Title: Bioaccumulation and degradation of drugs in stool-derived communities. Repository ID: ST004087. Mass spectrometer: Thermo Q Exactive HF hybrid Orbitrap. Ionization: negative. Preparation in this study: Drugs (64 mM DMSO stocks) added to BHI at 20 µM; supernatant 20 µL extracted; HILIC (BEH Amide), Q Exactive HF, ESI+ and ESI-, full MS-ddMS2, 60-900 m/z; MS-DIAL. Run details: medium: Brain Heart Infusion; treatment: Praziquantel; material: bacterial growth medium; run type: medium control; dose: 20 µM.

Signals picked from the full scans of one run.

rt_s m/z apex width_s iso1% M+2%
25 271.021 2.1e5 3 - -
25 299.016 2.0e5 2 - -
25 315.027 2.0e5 3 - -
25 331.022 1.9e5 2 - -
25 219.008 1.9e5 2 - -
25 237.036 1.9e5 3 - -
25 283.021 1.8e5 4 - -
25 301.012 1.8e5 5 - -
25 319.231 1.7e5 3 - -
25 289.012 1.7e5 29 - -
25 319.003 1.6e5 4 - -
25 248.960 1.6e5 2 - -
25 253.030 1.6e5 2 - -
25 224.999 1.6e5 3 - -
25 141.016 1.6e5 2 - -
25 171.007 1.6e5 3 - -
25 313.032 1.5e5 2 - -
25 281.026 1.5e5 3 - -
25 381.019 1.5e5 2 - -
25 268.130 1.4e5 2 - -
25 152.996 1.4e5 22 - -
25 257.006 1.4e5 6 - -
25 240.124 1.4e5 2 - -
25 293.026 1.4e5 4 - -
25 269.006 1.4e5 4 - -
25 269.140 1.3e5 2 - -
26 229.098 1.2e6 3 19 -
26 153.022 9.9e5 2 - -
26 249.153 9.7e5 2 - -
26 235.926 9.3e5 2 - -
26 186.040 9.0e5 2 - -
26 79.956 8.4e5 2 - -
26 183.848 7.7e5 2 - -
26 174.056 7.6e5 2 - -
26 428.186 7.3e5 2 - -
26 217.018 6.8e5 2 - -
26 172.991 6.6e5 2 - -
26 249.985 5.8e5 2 - -
26 224.935 5.7e5 2 - -
26 185.845 5.5e5 2 - -
26 266.964 4.4e5 2 - -
26 354.240 4.3e5 2 - -
26 299.919 4.2e5 2 - -
26 336.859 4.0e5 7 - -
26 239.997 2.9e5 2 - -
26 188.002 2.9e5 2 - -
26 329.234 2.9e5 2 - -
26 212.002 2.6e5 2 - -
26 188.071 2.6e5 2 - -
26 293.049 2.5e5 2 - -
26 311.169 2.3e5 4 - -
26 239.015 2.2e5 3 - -
26 146.923 1.9e5 10 - -
26 236.999 1.9e5 4 - -
26 204.993 1.8e5 2 - -
26 168.963 1.8e5 2 - -
26 235.003 1.6e5 3 - -
26 349.013 1.5e5 2 - -
26 267.010 1.5e5 3 - -
26 176.071 1.4e5 5 - -
26 241.119 1.4e5 2 - -
26 175.002 1.3e5 3 - -
26 265.031 1.3e5 2 - -
26 210.867 3.9e5 2 - -
26 165.019 2.8e5 3 - -
26 167.046 2.5e5 3 - -
26 252.948 2.2e5 3 - -
26 189.931 1.5e5 15 - -
27 181.098 1.4e6 6 - -
27 128.948 9.5e5 2 - -
27 213.070 8.2e5 6 - -
27 175.061 5.6e5 3 - -
27 139.006 2.1e5 2 - -
27 119.975 1.7e5 2 - -
27 187.861 1.2e6 3 - -
27 189.858 6.8e5 3 - -
27 164.836 5.1e5 3 - -
27 130.943 4.4e5 3 - -
27 180.899 4.1e5 3 - -
27 173.926 3.0e5 3 - -
27 257.819 2.4e5 2 - -
27 255.822 2.2e5 2 - -
27 214.880 1.8e5 2 - -
27 276.018 1.8e5 3 - -
27 172.867 1.6e5 3 - -
27 292.107 1.3e5 3 - -
28 94.994 1.2e6 4 - -
28 242.013 7.7e5 3 - -
28 129.019 4.0e5 3 - -
28 146.965 3.7e5 3 - -
28 166.087 3.4e5 3 - -
28 151.051 2.9e5 5 - -
28 170.870 2.4e5 3 - -
28 136.909 2.0e5 5 - -
28 102.956 2.0e5 3 - -
28 129.975 1.6e5 3 - -
28 294.085 1.5e5 2 - -
28 386.106 1.5e5 2 - -
28 99.044 1.4e5 2 - -
28 182.896 1.3e5 3 - -
28 215.033 3.9e5 5 - -
28 198.150 3.8e5 2 - -
28 115.003 3.6e5 2 - -
28 140.985 3.2e5 3 - -
28 240.911 2.8e5 3 - -
28 421.187 2.8e5 2 - -
28 167.931 2.4e5 2 - -
28 225.061 2.4e5 10 - -
28 204.028 2.2e5 3 - -
28 134.864 1.8e5 8 - -
28 261.078 1.7e5 2 - -
28 377.086 1.4e5 4 - -
28 231.089 1.4e6 4 13 -
28 255.129 1.4e6 3 - -
28 208.098 1.3e6 2 10 -
28 214.087 1.3e6 2 14 -
28 116.928 1.2e6 4 - -
28 184.134 9.4e5 2 - -
28 222.113 6.5e5 2 - -
28 198.059 3.5e5 2 - -
28 256.192 3.5e5 2 - -
28 128.959 2.3e5 5 - -
28 117.928 1.6e5 4 - -
28 217.030 1.4e5 4 - -
28 210.113 1.3e5 7 - -
29 172.080 1.1e6 2 - -
29 173.081 1.1e6 2 - -
29 276.124 7.5e5 2 16 -
29 189.040 5.7e5 3 - -
29 194.082 4.2e5 3 - -
29 152.071 2.6e5 3 - -
29 216.070 2.5e5 2 - -
29 194.045 2.1e5 9 - -
29 274.109 1.9e5 3 - -
29 291.106 1.5e5 3 - -
29 159.102 1.3e6 2 - -
29 138.055 1.2e6 2 - -
29 313.177 9.9e5 2 - -
29 226.108 9.6e5 3 - -
29 228.160 8.5e5 2 - -
29 260.096 5.7e5 2 - -
29 112.040 4.6e5 2 - -
29 262.109 4.5e5 2 - -
29 170.118 3.6e5 2 - -
29 158.064 3.3e5 2 - -
29 256.098 2.6e5 2 - -
29 258.052 2.4e5 3 - -
29 171.066 2.1e5 3 - -
29 327.963 1.9e5 2 - -
29 284.114 1.5e5 2 - -
30 268.080 9.4e5 3 12 -
30 341.021 6.1e5 3 20 -
30 115.039 6.1e5 2 - -
30 128.107 3.5e5 3 - -
30 182.118 3.0e5 4 - -
30 325.966 2.9e5 3 - -
30 154.050 2.8e5 6 - -
30 206.064 2.8e5 2 - -
30 248.093 2.7e5 4 - -
30 186.040 2.6e5 2 - -
30 380.156 2.5e5 3 - -
30 423.175 2.3e5 2 - -
30 285.071 2.3e5 2 - -
30 157.086 2.0e5 2 - -
30 325.176 1.9e5 3 - -
30 249.017 1.9e5 3 - -
30 169.050 1.8e5 4 - -
30 369.167 1.8e5 3 - -
30 346.023 1.7e5 2 - -
30 201.090 1.6e5 2 - -
30 352.224 1.4e5 2 - -
30 214.145 1.2e6 2 - -
30 239.140 1.1e6 4 15 -
30 190.087 8.3e5 6 14 -
30 401.193 7.8e5 3 17 -
30 212.093 5.4e5 6 - -
30 283.076 4.5e5 3 - -
30 300.018 4.0e5 3 - -
30 387.178 2.7e5 3 - -
30 168.102 2.5e5 6 - -
30 332.135 2.5e5 3 - -
30 242.082 2.1e5 3 - -
30 237.124 1.5e5 11 - -
30 310.986 1.5e5 2 - -
30 240.070 1.4e5 2 - -
30 401.230 7.8e5 3 24 -
30 262.145 7.4e5 3 17 -
30 145.086 5.1e5 3 - -
30 153.022 5.1e5 2 - -
30 130.032 2.7e5 5 - -
30 248.129 2.6e5 3 - -
30 268.117 2.4e5 3 - -
30 125.060 2.3e5 2 - -
30 216.088 2.0e5 5 - -
30 250.120 1.5e5 4 - -
30 347.161 1.4e5 3 - -
31 98.024 1.5e6 2 - -
31 162.055 8.9e5 7 - -
31 285.146 8.6e5 6 13 -
31 314.123 3.4e5 2 - -
31 112.964 2.8e5 4 - -
31 239.997 2.6e5 2 - -
31 269.060 2.2e5 3 - -
31 236.105 1.7e5 3 - -
31 341.135 1.5e5 2 - -
31 179.001 1.5e5 3 - -
31 435.214 1.4e5 2 - -
31 331.133 1.3e5 3 - -
31 172.061 1.0e6 3 - -
31 343.049 8.9e5 2 - -
31 113.024 5.4e5 3 - -
31 194.997 4.1e5 2 - -
31 387.214 3.4e5 2 - -
31 370.068 2.7e5 2 - -
31 256.119 2.2e5 4 - -
31 231.160 2.1e5 3 - -
31 201.113 2.1e5 2 - -
31 213.994 2.0e5 3 - -
31 127.952 1.7e5 2 - -
31 333.146 1.6e5 3 - -
31 179.071 1.5e5 5 - -
31 139.039 1.4e5 4 - -
31 246.117 1.3e5 3 - -
32 128.948 1.0e6 2 - -
32 157.050 5.5e5 3 - -
32 230.082 5.1e5 7 - -
32 230.996 4.7e5 4 - -
32 199.058 4.2e5 3 - -
32 178.050 3.9e5 5 - -
32 113.007 3.3e5 7 - -
32 259.192 3.2e5 3 - -
32 391.034 3.0e5 2 - -
32 289.156 2.7e5 6 - -
32 119.975 2.6e5 2 - -
32 269.187 2.4e5 4 - -
32 297.146 2.1e5 6 - -
32 272.114 2.1e5 2 - -
32 388.225 1.8e5 3 - -
32 79.956 1.8e5 3 - -
32 267.135 1.8e5 6 - -
32 264.019 1.6e5 12 - -
32 113.060 1.5e5 3 - -
32 187.097 1.3e6 2 - -
32 129.018 9.6e5 2 - -
32 354.240 8.7e5 3 18 -
32 225.124 8.7e5 6 12 -
32 139.003 7.6e5 3 - -
32 255.171 5.9e5 6 - -
32 152.035 4.7e5 2 - -
32 244.098 4.6e5 5 - -
32 110.024 4.1e5 2 - -
32 93.034 4.1e5 4 - -
32 253.002 2.7e5 2 - -
32 143.034 2.7e5 4 - -
32 396.214 2.4e5 3 - -
32 254.103 2.3e5 6 - -
32 241.119 2.3e5 3 - -
32 271.999 2.1e5 3 - -
32 302.140 1.8e5 5 - -
32 223.109 1.8e5 4 - -
32 464.163 1.7e5 2 - -
32 327.005 1.7e5 4 - -
32 322.177 1.6e5 6 - -
32 99.925 1.4e5 11 - -
32 203.073 1.4e5 3 - -
33 238.108 1.4e6 5 14 -
33 271.130 9.0e5 5 23 32
33 224.093 5.1e5 6 - -
33 283.130 4.6e5 5 - -
33 177.040 4.4e5 5 - -
33 214.072 4.3e5 7 - -
33 512.148 3.9e5 2 - -
33 253.119 3.4e5 3 - -
33 269.114 2.5e5 8 - -
33 182.045 2.3e5 3 - -
33 203.128 2.2e5 2 - -
33 242.103 1.8e5 5 - -
33 466.160 1.7e5 3 - -
33 123.056 1.6e5 2 - -
33 319.166 1.5e5 6 - -
33 188.986 1.4e5 5 - -
33 382.199 1.5e6 7 22 -
33 188.897 3.9e5 2 - -
33 329.234 3.8e5 2 - -
33 358.166 3.2e5 3 - -
33 256.131 2.7e5 3 - -
33 164.986 2.3e5 5 - -
33 299.198 2.0e5 3 - -
33 232.101 2.0e5 4 - -
33 157.067 2.0e5 3 - -
33 190.894 1.9e5 3 - -
33 139.006 1.9e5 3 - -
33 196.098 1.4e5 8 - -
33 369.144 1.4e5 3 - -
33 109.040 1.3e5 5 - -
33 239.104 1.3e5 5 - -
34 126.019 9.4e5 2 - -
34 242.013 8.1e5 3 - -
34 173.081 6.4e5 4 - -
34 330.135 5.8e5 2 - -
34 124.040 4.2e5 5 - -
34 355.129 3.6e5 3 - -
34 317.172 3.5e5 5 - -
34 309.146 3.1e5 4 - -
34 340.224 2.7e5 5 - -
34 339.156 2.7e5 2 - -
34 143.071 2.5e5 5 - -
34 194.093 2.5e5 2 - -
34 241.156 2.4e5 7 - -
34 245.093 2.2e5 3 - -
34 292.119 2.1e5 6 - -
34 396.250 1.9e5 3 - -
34 352.188 1.7e5 3 - -
34 278.140 1.6e5 7 - -
34 99.044 1.6e5 3 - -
34 274.109 1.5e5 2 - -
34 181.061 1.5e5 6 - -
34 202.929 1.4e5 3 - -
34 211.108 1.4e5 9 - -
34 274.039 1.3e5 8 - -
34 271.167 9.7e5 6 15 -
34 95.024 8.9e5 4 - -
34 285.182 8.3e5 4 15 -
34 250.109 5.2e5 4 - -
34 146.053 4.5e5 2 - -
34 71.013 3.5e5 4 - -
34 309.125 2.6e5 2 - -
34 329.172 2.0e5 5 - -
34 341.112 1.8e5 3 - -
34 385.160 1.8e5 4 - -
34 131.046 1.7e5 3 - -
34 252.948 1.6e5 4 - -
34 244.975 1.5e5 2 - -
34 217.072 1.4e5 9 - -
34 266.016 1.4e5 4 - -
34 292.130 1.3e5 5 - -
34 89.023 9.9e5 4 - -
34 228.124 8.9e5 5 - -
34 153.030 8.9e5 2 - -
34 167.034 8.2e5 3 - -
34 275.140 6.6e5 3 16 -
34 138.019 3.3e5 3 - -
34 299.919 3.2e5 7 - -
34 257.984 2.6e5 4 - -
34 249.008 2.4e5 2 - -
34 437.291 2.2e5 3 - -
34 315.099 2.1e5 3 - -
34 371.144 2.1e5 8 - -
34 208.061 2.1e5 5 - -
34 421.187 2.0e5 3 - -
34 94.029 1.8e5 6 - -
34 535.257 1.7e5 2 - -
34 281.027 1.7e5 3 - -
34 189.113 1.3e5 3 - -
35 321.146 2.6e5 3 - -
35 199.978 2.0e5 5 - -
35 216.124 1.6e5 13 - -
35 286.141 1.5e5 7 - -
35 224.056 1.4e5 8 - -
35 258.098 1.4e5 5 - -
35 197.045 6.7e5 7 - -
35 182.009 6.3e5 5 - -
35 216.980 5.6e5 5 - -
35 205.073 5.0e5 5 - -
35 174.059 3.9e5 6 - -
35 273.088 3.6e5 5 - -
35 185.042 3.5e5 4 - -
35 249.153 3.2e5 5 - -
35 143.051 2.6e5 3 - -
35 147.044 2.2e5 5 - -
35 227.092 1.7e5 2 - -
35 179.046 1.5e5 5 - -
35 206.951 1.3e5 3 - -
36 159.066 5.1e5 4 - -
36 279.109 3.6e5 3 - -
36 199.072 3.6e5 3 - -
36 207.051 3.1e5 5 - -
36 333.028 2.8e5 3 - -
36 128.071 2.8e5 7 - -
36 301.091 1.8e5 2 - -
36 278.104 1.7e5 8 - -
36 245.007 1.6e5 3 - -
36 250.942 1.3e5 2 - -
36 260.971 9.8e5 3 - -
36 229.033 9.2e5 3 - -
36 228.034 4.7e5 8 - -
36 202.072 3.3e5 6 - -
36 377.018 2.8e5 2 - -
36 244.029 2.5e5 4 - -
36 301.974 2.4e5 3 - -
36 274.093 2.4e5 5 - -
36 184.043 1.9e5 6 - -
36 334.151 1.7e5 3 - -
36 345.080 1.4e5 2 - -
36 257.114 7.2e5 5 13 -
36 323.099 6.5e5 2 - -
36 220.098 6.0e5 7 17 -
36 112.964 2.5e5 7 - -
36 421.162 2.3e5 2 - -
36 123.019 2.0e5 5 - -
